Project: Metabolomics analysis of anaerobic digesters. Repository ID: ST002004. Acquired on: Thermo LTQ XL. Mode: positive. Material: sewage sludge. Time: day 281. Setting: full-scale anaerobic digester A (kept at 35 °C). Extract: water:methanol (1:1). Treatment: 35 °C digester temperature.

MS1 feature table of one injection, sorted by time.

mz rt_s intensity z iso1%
60.044 3 3.6e5 - -
124.087 5 8.1e3 - -
166.974 9 1.8e4 - -
268.097 9 1.2e4 - -
168.933 9 1.1e4 - -
131.081 9 9.6e3 - -
60.044 9 3.3e5 - -
88.075 10 3.6e5 1 2
105.042 11 8.0e3 - -
60.044 12 3.3e5 - -
59.060 12 2.1e5 1 1
60.044 16 3.4e5 - -
164.110 16 1.3e5 - -
286.108 16 9.4e3 - -
74.096 17 6.8e4 - -
133.027 18 1.5e4 - -
114.091 18 1.4e4 - -
60.044 19 3.3e5 - -
59.060 20 2.3e5 - -
144.982 21 8.8e4 - -
146.980 21 2.3e4 - -
440.903 21 1.7e4 - -
60.044 22 3.4e5 - -
277.960 22 5.2e4 - -
279.955 22 8.5e3 - -
79.989 23 3.5e5 - -
260.933 23 2.0e5 - -
180.976 23 2.4e4 - -
262.929 23 2.1e4 - -
114.091 23 9.8e3 - -
268.103 24 1.2e5 1 8
358.240 24 9.1e4 1 16
380.337 24 1.6e4 - -
344.225 25 3.4e5 1 12
316.194 25 7.2e4 1 19
351.139 25 1.1e4 - -
365.154 26 8.7e3 - -
60.044 27 3.1e5 - -
424.363 27 1.9e4 - -
287.116 29 3.9e4 - -
468.388 30 2.0e4 1 26
620.490 30 1.1e4 - -
164.110 31 1.1e5 - -
286.119 31 1.2e4 - -
294.209 32 9.7e3 - -
427.377 33 7.6e4 1 27
540.446 33 9.1e3 - -
444.405 33 8.1e3 - -
512.414 33 2.4e4 - -
536.437 33 2.3e4 1 43
310.240 33 1.6e4 - -
324.256 33 1.1e4 - -
79.990 33 8.2e3 - -
270.279 34 8.2e4 1 14
228.961 35 2.7e4 - -
296.225 35 1.3e4 - -
277.128 35 8.1e3 - -
64.015 36 3.5e5 - -
60.044 36 3.0e5 - -
333.299 36 1.4e5 1 14
394.207 36 2.4e4 - -
361.331 36 2.4e4 - -
347.315 36 2.2e4 - -
372.274 36 1.9e4 - -
322.186 36 1.9e4 - -
378.357 36 1.8e4 - -
227.127 36 1.7e4 - -
336.202 36 1.6e4 - -
133.027 36 1.6e4 - -
267.172 36 1.2e4 - -
289.273 36 1.2e4 - -
242.143 36 1.1e4 - -
203.121 36 1.0e4 - -
399.250 36 9.5e3 - -
319.175 36 9.2e3 - -
393.285 36 8.9e3 - -
273.184 36 8.6e3 - -
184.060 36 8.5e3 - -
291.143 37 5.5e4 1 15
391.341 37 3.7e4 1 18
408.368 37 3.2e4 1 26
305.159 37 1.6e4 - -
377.180 37 1.5e4 - -
245.988 37 1.3e4 - -
405.357 37 1.1e4 - -
306.300 37 1.1e4 - -
111.066 37 1.0e4 - -
105.042 37 9.8e3 - -
245.131 37 9.1e3 - -
205.107 37 8.3e3 - -
350.326 38 8.1e4 1 20
308.170 38 7.1e4 - -
364.342 38 2.7e4 1 28
540.533 38 1.5e4 - -
422.383 38 1.5e4 - -
261.169 38 1.0e4 - -
88.075 39 3.0e5 - -
336.310 39 6.7e4 1 22
319.284 39 6.0e4 1 20
466.409 39 2.8e4 1 31
